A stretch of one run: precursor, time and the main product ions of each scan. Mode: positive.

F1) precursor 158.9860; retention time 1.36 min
mz|I
116.004|100
97.995|46
106.998|45
146.006|40
137.000|19
147.004|16
117.999|15
125.008|14
107.994|13
126.008|10
117.001|9
115.974|6
133.977|6
118.946|6
127.003|6
148.001|6
90.984|5
98.987|5
129.987|5
134.012|5
99.994|5
111.004|5
124.975|5
142.983|5
140.993|5
154.999|5
152.961|4
157.172|4

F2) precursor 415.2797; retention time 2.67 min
mz|I
219.098|100
220.100|14
237.111|12
222.105|7
188.075|5
154.101|5
330.953|5
221.103|5
109.150|4
223.067|4
351.129|4
164.966|4
179.971|4
207.050|4
401.105|4
237.925|4
247.049|4
349.103|4
195.058|4
158.949|4
355.056|4
153.134|4
392.218|4
397.200|4
228.077|4
257.973|4
270.926|4
318.094|4

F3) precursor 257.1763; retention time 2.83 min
mz|I
219.097|100
159.009|13
178.945|13
179.959|11
239.161|11
134.952|10
211.070|10
213.038|10
148.951|9
158.033|9
185.095|9
217.103|9
111.952|9
135.090|9
198.088|8
147.036|8
196.955|8
137.850|8
127.005|8
198.054|8
238.070|8
134.102|8
205.118|8
216.090|8
218.025|8
223.082|8
135.115|7
200.087|7

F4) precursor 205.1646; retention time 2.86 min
mz|I
178.119|100
162.974|16
171.119|14
196.130|13
168.828|11
165.126|11
149.094|11
128.043|9
187.083|9
87.000|9
195.049|9
172.060|8
172.092|8
111.046|8
132.049|8
178.173|8
179.120|8
105.010|8
135.045|8
140.862|8
91.053|8
116.006|8
151.016|8
140.147|7
147.116|7
149.065|7
150.945|7
203.156|7

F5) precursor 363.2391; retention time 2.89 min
mz|I
361.161|100
302.099|38
343.150|35
136.149|34
138.948|34
247.099|33
158.104|32
105.064|31
285.119|30
286.306|30
128.913|29
331.185|29
287.081|29
133.102|28
168.092|28
345.137|28
91.052|27
212.086|27
303.166|27
307.150|27
209.074|27
210.076|27
239.121|27
349.189|27
361.055|27
169.048|26
266.098|26
288.077|26

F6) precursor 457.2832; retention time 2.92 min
mz|I
455.139|100
261.107|43
337.108|38
313.148|33
146.068|33
347.102|33
428.523|30
129.055|29
137.092|29
183.143|29
184.109|29
193.123|29
268.932|29
344.198|29
378.185|29
442.269|29
395.204|29
420.160|29
455.349|29
160.998|28
420.213|28
276.053|28
295.092|28
250.105|27
299.184|27
335.109|27
455.187|27
168.997|27

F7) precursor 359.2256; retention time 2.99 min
mz|I
143.080|100
263.144|99
92.062|97
357.158|87
189.084|81
309.110|78
133.117|76
319.690|76
157.059|75
194.078|75
303.088|72
270.007|71
279.195|70
165.125|67
216.892|67
234.116|67
237.088|67
281.139|67
121.098|66
145.095|66
321.082|66
161.091|63
215.140|63
91.051|62
195.111|62
206.113|62
295.197|62
344.157|62

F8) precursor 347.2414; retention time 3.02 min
mz|I
345.165|100
331.194|24
345.123|21
183.062|20
255.173|20
331.030|19
241.107|15
271.124|15
183.097|14
241.079|14
145.069|14
215.137|14
259.117|13
262.151|13
299.070|13
97.066|12
217.039|12
220.025|12
285.113|12
313.179|12
157.102|12
173.096|12
201.123|12
209.143|12
93.015|12
144.102|12
161.097|12
169.009|12

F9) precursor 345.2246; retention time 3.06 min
mz|I
343.181|100
343.152|51
177.130|43
220.984|35
281.136|35
289.067|35
235.158|34
225.072|34
162.054|33
149.053|32
189.053|32
261.085|32
335.184|32
179.141|32
284.144|32
322.864|32
121.070|31
259.134|31
267.035|31
325.092|31
165.043|30
213.139|30
180.080|30
190.090|30
289.118|30
299.152|30
177.060|29
228.074|29

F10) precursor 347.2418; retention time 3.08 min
mz|I
345.164|100
165.052|22
315.161|20
345.127|15
267.169|15
123.078|15
345.196|13
170.064|13
247.136|12
312.035|12
151.075|12
195.094|12
219.111|12
145.101|11
181.085|11
266.948|11
302.996|11
341.065|11
147.082|11
197.850|11
122.072|11
120.916|11
254.172|11
275.159|10
104.063|10
149.090|10
178.051|10
199.111|10

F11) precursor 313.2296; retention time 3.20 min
mz|I
311.160|100
311.119|48
201.119|44
135.076|39
146.039|35
189.089|35
194.027|35
193.119|33
249.108|33
111.077|31
277.196|31
144.085|31
165.122|31
168.032|31
182.156|31
162.116|30
219.100|30
223.144|30
243.141|30
286.097|30
189.064|29
211.113|29
226.130|29
266.077|29
142.014|28
163.070|28
169.081|28
233.087|28

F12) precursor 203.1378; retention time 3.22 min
mz|I
162.970|100
183.084|85
188.988|61
180.984|59
73.907|50
164.052|49
196.997|49
147.041|48
159.064|46
200.070|46
181.979|45
118.036|43
142.957|43
153.062|43
178.072|43
133.823|42
135.032|42
114.008|40
178.123|40
116.030|39
102.959|37
157.012|36
159.104|36
164.964|36
167.036|36
104.055|35
123.106|35
163.971|35

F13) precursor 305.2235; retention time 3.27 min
mz|I
303.155|100
167.072|27
243.142|26
159.078|23
163.070|21
161.101|19
186.107|18
185.134|17
195.948|17
288.171|16
175.078|16
189.054|16
285.164|16
168.064|15
183.081|15
201.132|15
216.070|14
44.958|14
225.189|14
226.107|14
234.997|14
164.078|14
161.139|13
197.101|13
226.062|13
235.021|13
259.124|13
269.278|13

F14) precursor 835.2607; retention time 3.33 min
mz|I
429.051|100
430.053|19
301.148|10
318.064|7
449.191|6
578.177|6
213.784|6
756.891|6
351.874|6
428.859|6
732.835|6
833.360|6
490.262|6
543.320|6
349.147|5
209.128|5
314.168|5
761.019|5
646.482|5
331.003|5
589.076|5
289.137|5
815.412|5
109.104|5
193.058|5
193.083|5
203.073|5
255.096|5

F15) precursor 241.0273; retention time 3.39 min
mz|I
162.972|100
180.982|37
164.969|14
116.968|13
222.176|12
143.000|10
125.021|9
174.045|9
167.035|9
192.992|9
209.090|8
221.106|8
138.858|8
164.052|8
239.172|8
161.091|8
161.989|8
159.054|7
162.115|7
172.073|7
196.076|7
207.184|7
191.076|7
152.025|7
215.131|7
119.094|7
213.119|7
220.967|7

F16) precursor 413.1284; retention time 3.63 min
mz|I
411.211|100
375.217|59
318.896|58
356.184|51
411.034|50
187.107|49
410.304|45
155.061|42
248.035|42
324.163|42
359.219|41
337.217|40
387.706|40
134.104|39
159.084|39
319.913|39
339.190|39
249.146|39
369.254|39
377.069|39
397.152|37
109.100|36
211.041|36
261.139|35
333.285|35
410.377|35
177.051|34
241.156|34

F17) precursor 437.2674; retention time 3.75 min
mz|I
286.177|100
391.047|89
68.011|87
219.107|87
365.230|87
224.117|83
304.987|83
131.083|78
197.075|78
361.221|78
207.098|77
221.112|75
331.163|75
433.327|75
227.071|73
420.220|73
145.064|72
158.923|72
157.109|70
160.922|70
212.010|70
242.124|70
306.672|70
361.145|70
228.068|69
275.155|69
352.655|66
405.388|66

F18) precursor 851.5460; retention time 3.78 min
mz|I
437.193|100
438.196|21
439.194|20
285.148|7
187.104|6
684.378|6
338.120|6
387.714|6
469.145|6
431.080|6
779.891|6
133.064|6
253.117|6
647.805|6
417.259|6
463.297|6
453.161|6
471.960|6
610.203|6
496.310|6
649.538|6
385.937|5
558.060|5
750.811|5
209.059|5
438.275|5
441.222|5
672.208|5

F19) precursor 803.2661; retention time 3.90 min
mz|I
413.055|100
414.063|18
437.188|11
285.145|9
513.230|6
387.111|6
669.023|6
205.050|6
651.158|6
215.067|6
289.091|6
651.854|6
594.282|6
703.689|6
188.080|5
528.825|5
601.216|5
438.213|5
672.931|5
684.983|5
367.127|5
561.772|5
181.048|5
517.318|5
647.137|5
61.002|4
293.091|4
411.191|4

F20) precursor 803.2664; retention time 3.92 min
mz|I
413.056|100
414.057|27
173.119|12
678.761|8
462.209|8
355.036|8
187.063|7
175.073|7
641.856|7
667.263|7
764.715|7
285.142|7
415.064|7
346.297|7
555.112|6
425.089|6
445.059|6
486.792|6
671.929|6
600.883|6
239.056|6
710.212|6
623.813|6
669.367|6
672.388|6
736.747|6
788.781|6
608.778|5

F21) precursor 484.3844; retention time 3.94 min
mz|I
426.854|100
336.078|91
418.484|89
193.125|88
263.176|88
367.191|88
441.223|88
426.945|82
237.161|80
395.365|80
233.002|78
445.215|78
336.114|77
271.116|75
209.125|74
248.951|74
359.868|74
467.151|74
251.094|72
334.158|71
387.228|71
201.161|69
253.060|69
326.907|69
336.154|69
407.145|69
241.132|68
367.382|68

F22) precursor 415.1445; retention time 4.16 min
mz|I
413.051|100
227.089|66
350.902|58
142.081|57
183.035|56
253.107|56
265.937|56
277.053|56
119.084|53
253.154|53
95.086|52
305.109|51
336.388|51
319.159|50
127.090|49
298.107|49
189.927|48
297.114|48
217.091|47
319.120|47
339.076|47
154.984|46
210.111|46
230.929|46
259.973|46
413.123|46
133.099|45
306.160|45

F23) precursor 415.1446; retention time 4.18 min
mz|I
413.057|100
413.218|49
287.159|37
413.269|29
318.892|28
413.381|23
133.059|21
308.948|21
373.895|21
356.899|20
380.016|20
300.048|20
342.909|20
389.094|20
145.104|19
145.981|19
336.187|19
278.101|19
247.152|19
137.042|18
406.118|18
187.069|18
232.947|18
258.938|17
291.165|17
301.186|17
371.997|17
380.987|17

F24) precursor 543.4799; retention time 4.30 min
mz|I
162.060|100
473.891|94
402.293|90
182.091|87
172.005|85
315.165|85
528.990|77
121.100|75
204.927|75
266.185|75
402.070|75
441.285|75
414.362|74
321.107|72
420.873|72
358.846|69
432.843|69
320.216|68
501.209|68
303.117|66
318.228|66
414.034|66
541.283|66
310.943|65
412.812|65
440.019|65
429.260|63
520.746|63

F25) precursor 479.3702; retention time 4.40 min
mz|I
321.018|100
304.366|92
227.095|88
291.179|88
153.945|83
165.125|83
174.032|81
363.710|81
202.122|80
387.220|80
303.187|78
374.412|78
147.113|77
249.080|77
304.897|77
307.143|77
350.200|77
431.477|75
366.148|73
366.236|73
107.046|70
132.040|70
301.069|70
374.377|70
235.027|69
285.219|69
343.203|69
400.216|69

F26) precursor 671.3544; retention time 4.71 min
mz|I
609.236|100
409.217|88
611.237|66
610.241|37
612.244|34
410.220|20
440.148|11
195.134|10
506.726|10
398.162|9
607.237|9
669.371|9
471.216|8
613.236|8
529.307|8
341.198|7
629.252|7
409.159|7
627.251|7
427.231|7
231.101|7
507.723|7
606.757|7
222.104|7
583.959|7
519.112|7
131.079|7
422.185|6

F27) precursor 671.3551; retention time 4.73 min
mz|I
611.238|100
409.221|99
609.242|95
610.244|57
410.222|33
612.243|28
441.142|22
251.098|19
607.239|19
427.228|16
607.731|15
608.223|15
507.729|13
507.235|13
551.284|12
401.169|12
588.910|12
95.044|11
177.094|11
213.093|11
409.155|11
506.219|11
269.116|11
592.005|11
631.243|11
146.988|10
175.096|10
251.035|10

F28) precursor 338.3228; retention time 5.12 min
mz|I
336.247|100
165.108|63
291.199|54
194.116|45
296.875|39
259.282|32
234.061|31
255.183|29
294.220|29
181.960|29
241.936|29
227.062|28
304.162|28
327.145|27
261.150|26
179.083|26
248.195|26
307.936|26
233.073|25
246.118|25
276.236|25
318.234|25
306.722|24
128.989|24
335.163|24
197.977|23
277.946|23
306.122|23

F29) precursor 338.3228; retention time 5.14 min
mz|I
336.248|100
325.674|63
281.055|61
194.128|55
167.118|52
197.977|52
257.972|52
296.882|49
293.043|48
327.148|48
299.332|47
291.196|46
230.071|45
258.272|45
311.192|45
223.059|44
159.114|43
182.124|43
249.149|43
165.113|42
250.937|42
179.962|41
191.034|41
195.904|41
273.182|41
331.243|40
110.065|39
178.096|39

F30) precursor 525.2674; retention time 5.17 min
mz|I
525.263|100
233.012|92
446.865|88
366.990|82
378.834|81
464.167|75
161.051|69
262.134|69
379.745|69
289.175|67
295.316|60
107.130|58
226.142|58
435.517|57
487.127|55
495.340|55
523.155|55
263.978|54
405.866|53
444.917|53
225.099|52
416.463|52
445.320|52
505.285|52
414.127|51
422.966|51
447.027|49
463.127|49

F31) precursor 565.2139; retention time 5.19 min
mz|I
304.927|100
250.045|78
207.912|45
306.924|37
221.923|35
252.039|35
223.921|34
521.141|34
290.967|33
270.093|32
300.956|30
249.149|29
226.951|29
112.020|28
519.137|28
232.987|27
231.096|23
201.944|22
190.030|22
520.137|22
414.034|21
180.203|21
478.346|21
497.069|20
272.098|20
396.126|20
201.125|20
236.142|20

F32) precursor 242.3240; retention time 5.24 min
mz|I
162.969|100
180.983|51
166.062|46
203.923|25
203.097|22
154.979|21
224.112|21
111.042|20
113.056|20
182.992|20
154.046|20
198.032|20
209.143|20
237.260|20
163.973|19
166.966|19
164.966|18
201.009|18
140.142|16
222.084|16

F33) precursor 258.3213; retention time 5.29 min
mz|I
219.095|100
216.924|71
181.989|70
213.081|67
218.925|67
157.057|57
174.079|57
234.945|57
252.968|57
204.927|55
166.077|54
188.028|54
197.973|54
256.213|54
121.092|53
201.093|52
225.233|52
115.005|51
215.976|51
256.264|51
187.148|49
230.035|49
236.938|49
191.993|48
197.114|46
227.050|46
209.119|45
256.309|45

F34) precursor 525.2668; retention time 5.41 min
mz|I
523.299|100
435.070|99
410.845|93
374.197|88
257.129|82
486.754|81
218.072|79
367.238|79
247.127|78
462.805|78
522.356|78
176.977|76
236.081|76
437.818|76
167.146|75
448.893|75
289.149|73
370.870|73
372.178|73
486.196|73
498.358|73
522.106|73
449.235|72
231.041|70
387.863|70
193.145|67
272.170|67
401.141|67

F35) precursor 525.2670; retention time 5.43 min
mz|I
464.876|100
173.135|88
444.818|85
159.110|82
233.015|78
374.860|77
495.855|77
217.083|75
226.943|75
276.872|75
452.333|75
481.186|75
485.377|75
151.824|73
431.884|73
439.340|72
446.515|72
413.153|70
523.148|70
523.221|70
326.760|67
387.180|67
275.163|65
385.731|65
272.923|63
299.367|63
305.942|62
345.177|60

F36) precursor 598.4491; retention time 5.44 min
mz|I
244.131|100
245.135|18
355.223|18
134.096|10
233.861|6
266.169|6
567.505|5
517.275|5
205.123|5
121.105|5
239.177|5
327.135|5
253.076|5
123.082|5
220.085|5
239.054|5
375.407|5
466.865|5
554.228|5
162.124|5
456.206|5
486.795|5
509.306|5
221.176|4
443.811|4
132.095|4
254.316|4
345.980|4

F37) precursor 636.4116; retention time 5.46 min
mz|I
633.305|100
634.300|75
387.095|64
171.049|61
554.742|60
509.872|57
600.772|57
148.049|56
473.830|54
508.969|54
144.174|52
220.016|51
573.812|51
297.187|49
488.780|49
576.336|49
535.210|48
159.971|47
296.185|47
361.246|47
433.278|47
350.320|46
506.865|46
168.141|45
196.124|45
273.086|44
324.146|44
519.421|44

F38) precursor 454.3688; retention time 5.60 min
mz|I
381.870|100
402.197|98
143.003|90
91.892|85
264.897|80
318.125|78
140.918|77
383.131|77
357.874|73
264.091|72
355.123|72
452.209|72
208.039|70
255.138|68
260.943|68
334.992|68
162.057|67
321.275|67
371.153|67
443.424|67
301.215|65
446.791|63
384.839|60
403.380|58
449.217|45

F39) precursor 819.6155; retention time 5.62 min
mz|I
421.230|100
422.236|42
321.141|26
221.052|13
146.981|10
358.213|8
423.232|7
609.078|7
226.103|7
488.661|7
751.968|7
243.135|6
397.692|6
595.680|6
612.305|6
713.298|6
261.316|6
747.265|6
803.489|6
245.157|6
323.168|6
373.296|6
206.103|6
301.132|6
423.093|6
618.833|6
699.534|6
650.315|6

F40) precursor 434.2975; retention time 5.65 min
mz|I
432.229|100
382.274|8
395.892|7
188.078|7
416.029|7
432.298|6
224.139|6
270.864|6
387.859|5
328.918|5
338.125|5
387.111|5
280.883|5
128.946|5
181.161|5
298.107|5
300.904|5
317.186|5
338.908|5
147.070|5
332.142|5
301.999|5
368.704|5
368.868|5
373.854|5
432.094|5
337.207|5
251.057|4

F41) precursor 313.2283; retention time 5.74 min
mz|I
214.915|100
162.943|95
296.179|92
215.032|90
231.977|90
259.919|88
294.950|88
311.127|88
183.076|82
265.068|80
311.246|80
155.103|75
256.025|73
226.121|72
259.095|72
266.974|72
267.166|72
271.090|72
309.085|72
203.102|70
127.043|68
188.018|68
231.213|68
232.850|68
202.026|67
258.160|67
308.009|67
59.069|65

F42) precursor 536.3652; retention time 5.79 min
mz|I
173.094|100
528.995|85
409.309|83
440.274|81
297.105|80
485.170|76
441.280|73
382.866|71
157.122|69
189.125|69
447.928|68
496.054|68
356.261|67
478.247|67
512.221|65
386.242|64
477.264|64
534.247|64
224.151|63
408.855|63
469.526|63
135.940|61
534.392|61
386.880|60
394.868|60
423.057|60
426.704|60
533.220|60

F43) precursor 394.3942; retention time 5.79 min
mz|I
392.322|100
317.205|72
351.183|55
236.032|49
293.234|49
321.122|49
329.876|49
250.159|48
372.032|48
315.197|47
200.916|46
251.199|46
270.092|46
293.180|46
300.038|46
108.076|44
327.185|40
375.858|40
197.979|39
282.156|39
315.123|38
243.213|37
197.047|36
350.898|36
392.179|36
274.879|35
278.922|35
281.885|35

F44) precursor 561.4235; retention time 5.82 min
mz|I
501.304|100
502.314|90
559.393|47
461.304|46
334.166|44
317.209|41
381.085|41
360.859|40
419.185|40
447.091|40
481.028|40
398.809|37
292.019|36
139.075|36
361.260|36
484.123|36
283.961|35
305.924|35
335.112|34
411.132|34
233.067|33
497.243|33
109.063|32
261.056|32
287.031|32
429.302|32
503.056|32
370.066|31

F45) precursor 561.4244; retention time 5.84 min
mz|I
502.321|100
503.318|65
501.309|61
511.150|60
364.653|55
237.122|54
435.190|51
351.167|50
506.167|47
453.201|46
204.094|45
367.227|45
401.073|45
365.170|44
454.825|44
118.071|43
358.157|43
406.224|43
205.104|42
531.397|42
383.139|40
427.185|40
441.938|40
470.756|40
513.822|40
526.115|40
559.373|40
246.171|39

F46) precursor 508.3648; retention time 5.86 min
mz|I
400.242|100
408.233|29
472.322|28
410.219|23
401.247|22
145.100|20
400.926|20
428.519|19
492.064|19
372.246|19
254.884|18
206.137|18
425.788|17
486.183|16
371.247|16
492.885|16
143.124|15
421.229|15
95.890|15
473.306|15
122.090|14
401.045|14
439.142|14
489.350|14
505.245|13
366.163|13
442.729|13
446.010|13

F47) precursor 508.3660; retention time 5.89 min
mz|I
400.242|100
372.252|30
401.245|25
472.301|24
408.229|17
376.287|14
473.303|9
373.251|8
410.216|8
436.225|8
205.117|8
374.262|8
301.118|7
338.004|7
436.174|7
135.111|7
308.680|7
407.082|7
298.269|7
377.285|6
438.229|6
135.051|6
403.472|6
466.150|6
502.158|6
152.104|6
422.443|6
461.461|6

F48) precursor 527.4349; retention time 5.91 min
mz|I
205.119|100
288.133|36
305.162|32
467.178|32
143.088|30
369.866|28
494.857|27
416.812|26
524.243|26
525.083|26
434.260|25
140.064|24
277.103|23
293.343|23
293.142|22
398.260|22
451.312|22
524.627|21
163.075|20
206.117|20
331.181|20
525.299|18
287.132|18

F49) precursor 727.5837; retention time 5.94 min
mz|I
287.260|100
205.010|90
375.943|85
470.881|85
197.053|82
459.821|80
563.477|79
174.021|77
421.176|77
321.140|75
327.247|74
261.111|72
268.961|72
381.995|72
461.282|72
509.248|72
608.912|72
277.142|70
315.151|70
658.426|70
294.032|69
464.258|69
481.246|67
133.067|66
324.867|66
495.084|66
243.127|64
265.108|64

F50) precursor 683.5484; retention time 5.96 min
mz|I
345.159|100
376.094|74
644.306|74
177.086|72
435.099|70
387.029|69
278.135|68
304.159|66
160.085|65
482.973|65
530.572|65
544.790|65
482.120|64
677.774|64
623.353|62
207.065|61
555.086|61
411.819|59
432.231|58
604.027|58
328.176|57
623.502|57
256.077|55
276.177|55
340.218|55
361.241|55
411.895|55
550.206|55

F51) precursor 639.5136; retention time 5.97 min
mz|I
533.257|100
243.959|96
262.103|92
365.155|92
398.233|92
400.257|92
187.149|91
302.851|87
373.162|87
505.483|87
243.096|85
494.443|85
364.874|83
455.127|83
377.036|81
637.218|81
361.233|79
399.493|79
532.972|77
483.134|75
637.408|75
415.214|74
533.758|74
215.108|72
223.029|72
561.802|72
232.757|70
251.180|70

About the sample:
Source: Cyanobacteria
MS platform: maXis
Preparation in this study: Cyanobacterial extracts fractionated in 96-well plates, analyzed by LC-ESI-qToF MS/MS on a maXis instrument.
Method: LC-ESI-qToF MS/MS, maXis
Dataset: Cyanobacteria
